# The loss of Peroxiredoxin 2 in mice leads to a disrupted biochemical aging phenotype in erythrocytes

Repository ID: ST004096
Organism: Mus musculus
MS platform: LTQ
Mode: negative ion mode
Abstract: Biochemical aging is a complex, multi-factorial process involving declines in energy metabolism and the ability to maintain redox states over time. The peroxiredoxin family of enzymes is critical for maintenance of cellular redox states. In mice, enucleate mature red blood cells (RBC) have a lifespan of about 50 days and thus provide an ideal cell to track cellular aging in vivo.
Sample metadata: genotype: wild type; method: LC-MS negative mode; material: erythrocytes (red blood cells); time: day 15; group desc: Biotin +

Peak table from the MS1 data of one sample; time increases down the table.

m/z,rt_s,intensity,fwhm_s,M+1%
246.6,8,1.2e3,3,-
236.4,11,1.1e3,4,-
295.1,13,1.2e3,6,-
280.7,16,1.2e3,2,-
246.9,16,1.2e3,9,-
266.5,17,9.8e2,7,-
261.0,17,1.1e3,5,-
350.9,18,9.9e2,3,-
224.1,18,1.2e3,6,-
328.9,20,1.0e3,20,-
278.4,22,1.0e3,2,-
120.3,23,3.0e3,22,-
316.6,25,1.7e3,18,-
237.0,27,1.1e3,3,-
206.1,27,9.9e2,10,-
294.7,28,1.1e3,6,-
301.1,28,1.1e3,11,-
342.8,32,2.1e3,3,30
364.8,33,1.1e4,2,17
120.3,33,3.4e3,4,-
796.4,33,4.3e3,3,14
380.2,33,1.1e3,2,-
604.8,33,4.0e3,2,14
574.9,33,2.1e3,2,-
363.2,33,1.7e3,3,-
946.8,33,1.6e3,2,-
344.9,33,1.3e3,3,-
273.4,33,1.1e3,4,-
568.9,33,1.0e3,3,-
309.0,34,4.2e3,3,18
154.1,34,3.0e3,4,-
268.2,34,1.7e3,4,-
286.9,34,1.7e3,4,-
842.3,34,1.3e3,2,-
432.8,34,1.2e4,3,-
334.8,34,3.4e3,3,-
376.9,34,1.6e3,5,-
422.2,34,1.6e3,2,-
397.0,34,1.2e3,3,-
324.9,34,1.2e3,4,-
370.9,35,1.1e4,3,-
352.9,35,1.0e4,2,-
191.1,35,7.7e3,3,-
275.0,35,3.3e3,3,18
579.0,35,2.4e3,4,-
525.0,35,1.4e3,4,55
716.5,35,1.4e3,3,-
329.3,35,1.0e3,5,-
522.0,35,1.0e4,3,-
247.1,35,2.4e3,3,-
524.2,35,1.2e3,2,-
338.1,36,1.2e4,2,-
176.6,36,9.0e3,3,-
436.8,36,4.6e3,2,28
548.5,36,2.5e3,3,-
468.8,36,1.3e3,2,-
364.7,36,1.3e4,4,-
259.0,36,1.1e4,3,-
558.5,36,1.0e4,2,-
451.8,36,8.7e3,2,26
187.1,36,6.7e3,4,-
549.6,36,4.7e3,2,35
619.6,36,2.7e3,3,-
656.4,36,2.7e3,1,-
647.5,36,2.4e3,4,-
576.1,36,2.0e3,3,-
446.8,36,1.9e3,2,-
280.3,36,1.3e3,2,-
320.5,36,1.2e3,3,-
314.9,36,1.1e3,3,-
103.2,37,1.3e4,3,-
684.3,37,1.2e4,2,-
454.6,37,1.0e4,2,-
357.1,37,7.8e3,5,-
284.9,37,7.6e3,3,-
289.1,37,6.8e3,3,5
478.6,37,6.6e3,2,-
134.2,37,6.3e3,7,-
560.5,37,6.0e3,4,-
552.7,37,4.7e3,3,-
533.6,37,4.7e3,1,50
562.5,37,4.3e3,3,-
576.7,37,4.3e3,2,-
260.3,37,3.8e3,3,-
484.9,37,3.3e3,3,-
490.0,37,2.6e3,3,-
620.6,37,2.3e3,3,-
480.6,37,2.0e3,3,-
456.8,37,1.9e3,1,-
210.2,37,1.8e3,2,-
544.8,37,1.7e3,2,-
680.2,37,1.6e3,2,-
717.4,37,1.6e3,2,60
666.2,37,1.4e3,3,-
502.6,37,1.4e3,4,-
373.0,37,1.3e3,4,-
470.7,37,1.3e3,2,-
440.7,37,1.1e3,2,-
598.4,37,1.1e3,2,-
512.7,37,1.1e3,2,-
